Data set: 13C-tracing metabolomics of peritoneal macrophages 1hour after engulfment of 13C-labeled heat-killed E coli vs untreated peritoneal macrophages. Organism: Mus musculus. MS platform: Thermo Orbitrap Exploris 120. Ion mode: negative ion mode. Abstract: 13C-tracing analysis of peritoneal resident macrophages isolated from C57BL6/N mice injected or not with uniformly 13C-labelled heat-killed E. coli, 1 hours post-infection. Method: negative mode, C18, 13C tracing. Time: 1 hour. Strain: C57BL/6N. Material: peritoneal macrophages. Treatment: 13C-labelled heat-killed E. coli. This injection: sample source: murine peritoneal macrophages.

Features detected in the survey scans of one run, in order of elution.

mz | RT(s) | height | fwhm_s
169.087 | 222 | 1.9e5 | 6
240.077 | 222 | 1.9e5 | 8
131.071 | 222 | 1.7e5 | 4
389.182 | 222 | 1.7e5 | 3
123.984 | 222 | 1.7e5 | 2
389.322 | 222 | 1.6e5 | 2
247.119 | 222 | 1.6e5 | 3
373.150 | 222 | 1.6e5 | 3
315.181 | 222 | 1.6e5 | 7
306.197 | 222 | 1.5e5 | 5
723.497 | 222 | 1.5e5 | 2
373.187 | 222 | 1.5e5 | 2
189.059 | 222 | 1.5e5 | 4
261.134 | 222 | 1.5e5 | 4
758.498 | 222 | 1.5e5 | 1
453.271 | 222 | 1.5e5 | 4
271.082 | 222 | 1.4e5 | 3
329.124 | 222 | 1.4e5 | 4
161.082 | 222 | 1.3e5 | 5
241.145 | 222 | 1.3e5 | 14
361.151 | 222 | 1.2e5 | 3
403.198 | 222 | 1.2e5 | 3
255.124 | 222 | 1.1e5 | 5
205.072 | 222 | 1.1e5 | 2
233.067 | 222 | 1.1e5 | 4
138.890 | 222 | 1.1e5 | 2
299.187 | 222 | 1.1e5 | 2
766.539 | 222 | 8.0e5 | 2
688.492 | 222 | 7.8e5 | 3
716.524 | 222 | 7.4e5 | 3
724.530 | 222 | 6.7e5 | 3
132.868 | 222 | 4.7e5 | 88
161.046 | 222 | 4.6e5 | 3
724.613 | 222 | 4.4e5 | 2
768.554 | 222 | 4.3e5 | 2
822.579 | 222 | 4.3e5 | 4
185.082 | 222 | 4.2e5 | 5
425.186 | 222 | 3.4e5 | 4
75.009 | 222 | 3.3e5 | 6
753.639 | 222 | 3.2e5 | 2
